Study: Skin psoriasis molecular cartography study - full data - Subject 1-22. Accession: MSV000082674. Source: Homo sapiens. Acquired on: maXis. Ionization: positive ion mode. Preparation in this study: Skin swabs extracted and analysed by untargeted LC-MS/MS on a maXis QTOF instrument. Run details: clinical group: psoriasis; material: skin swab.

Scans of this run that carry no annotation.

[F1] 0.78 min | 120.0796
strong (>30%): 120.080
medium (5-30%): 103.054

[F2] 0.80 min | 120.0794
strong (>30%): 120.081
medium (5-30%): 103.055
weak (<5%): 101.008

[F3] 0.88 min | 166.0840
strong (>30%): 120.080 166.085
medium (5-30%): 121.086 131.049 149.056
weak (<5%): 143.999 162.006

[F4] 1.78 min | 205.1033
strong (>30%): 188.070
medium (5-30%): 146.058 159.093 189.072

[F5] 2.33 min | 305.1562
strong (>30%): 137.057 188.066 259.061 287.145 303.088 303.219
medium (5-30%): 171.975

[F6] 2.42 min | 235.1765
strong (>30%): 86.096 235.179
medium (5-30%): 137.093 150.007 185.005 195.018 207.063 217.113

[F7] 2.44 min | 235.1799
strong (>30%): 86.096 111.080
medium (5-30%): 134.999 218.115

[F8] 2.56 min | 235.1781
strong (>30%): 235.179
medium (5-30%): 86.095
weak (<5%): 140.031 162.016 173.963 229.990

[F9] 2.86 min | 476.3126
strong (>30%): 459.277 460.291
medium (5-30%): 167.066 177.108 194.079 212.148 265.914 293.075 399.115 435.141
weak (<5%): 195.122

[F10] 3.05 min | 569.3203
strong (>30%): 249.108 569.312
medium (5-30%): 181.050 213.043 233.121 255.087 267.124 295.195 309.046 333.042 399.058 435.127 527.127 566.350

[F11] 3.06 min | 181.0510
strong (>30%): 181.048
medium (5-30%): 163.130

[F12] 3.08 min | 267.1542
strong (>30%): 249.109
medium (5-30%): 109.060 109.100 157.068 181.078 195.067 232.148 249.147 250.111
weak (<5%): 219.114

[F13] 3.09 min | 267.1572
strong (>30%): 267.154
medium (5-30%): 167.068 187.078 231.104 244.984 249.110
weak (<5%): 159.084 189.088 204.071 251.167 263.890

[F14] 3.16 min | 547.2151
strong (>30%): 133.968 165.089 219.017 243.944 245.051 245.081 249.091 269.075 323.086 371.059 451.948 494.008 506.129 545.160

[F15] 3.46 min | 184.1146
strong (>30%): 184.116
medium (5-30%): 82.942 101.038 125.103 130.968 131.973 143.098 156.138 157.146 159.971 161.103 162.100 163.118 179.115

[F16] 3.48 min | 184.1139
strong (>30%): 161.098 163.114 184.116
medium (5-30%): 83.083 97.043 109.094 129.066 140.095 143.089 156.134 159.967 177.987 179.107 181.130

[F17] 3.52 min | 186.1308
strong (>30%): 163.113 181.124 186.128
medium (5-30%): 75.026 79.021 127.091 143.996 146.106 164.112 180.116
weak (<5%): 145.101

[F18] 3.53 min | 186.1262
strong (>30%): 163.114
medium (5-30%): 125.035 145.104 164.109 168.091 181.129 186.130
weak (<5%): 146.017 152.117 163.942

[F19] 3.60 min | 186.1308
strong (>30%): 163.114 186.129
medium (5-30%): 75.027 99.061 107.049 145.105 146.037 164.115 181.125
weak (<5%): 109.063 127.096 163.177 181.951

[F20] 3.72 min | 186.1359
strong (>30%): 163.115
medium (5-30%): 89.041 127.093 145.103 164.117 166.120 167.107 181.125 182.120
weak (<5%): 139.076 168.110 170.057

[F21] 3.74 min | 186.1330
strong (>30%): 163.115 186.129
medium (5-30%): 93.036 138.993 145.106 149.092 163.968 181.124 182.128

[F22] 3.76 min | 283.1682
strong (>30%): 107.052 189.128
medium (5-30%): 175.111 223.134 245.150 251.105 265.217 271.243

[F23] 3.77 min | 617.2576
strong (>30%): 615.255 617.250
medium (5-30%): 167.070 190.058 245.945 251.015 267.943 307.267 311.097 331.002 371.112 432.210 558.033 608.827

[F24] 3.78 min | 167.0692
strong (>30%): 139.041 167.069
medium (5-30%): 84.956 102.973 125.024 125.068 143.994

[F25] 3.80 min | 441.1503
strong (>30%): 441.156
medium (5-30%): 118.000 163.078 181.078 181.115 203.060 257.026 284.168 341.225 351.221 369.069 401.162 404.083 423.508

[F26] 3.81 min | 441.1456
strong (>30%): 441.149
medium (5-30%): 192.026 239.088 243.032 252.997 295.147 295.189 333.993 340.123 365.115 382.179 389.190 439.153 439.229

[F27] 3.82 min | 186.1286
strong (>30%): 163.116 186.128
medium (5-30%): 107.054 112.049 127.090 139.006 145.101 164.114 166.982 181.124 182.122
weak (<5%): 145.070

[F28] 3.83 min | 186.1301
strong (>30%): 163.114 186.129
medium (5-30%): 127.089 145.103 165.117 181.123
weak (<5%): 99.060 135.089 163.211 182.132

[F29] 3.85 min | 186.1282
strong (>30%): 163.114 186.130
medium (5-30%): 107.052 127.097 128.101 145.104 168.014 169.126 181.125 182.133
weak (<5%): 164.109 167.111 177.021 181.092

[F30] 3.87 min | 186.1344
strong (>30%): 163.114 181.123 186.131
medium (5-30%): 126.956 127.093 128.093 135.082 145.105 163.963 164.117 182.125
weak (<5%): 120.042 123.114
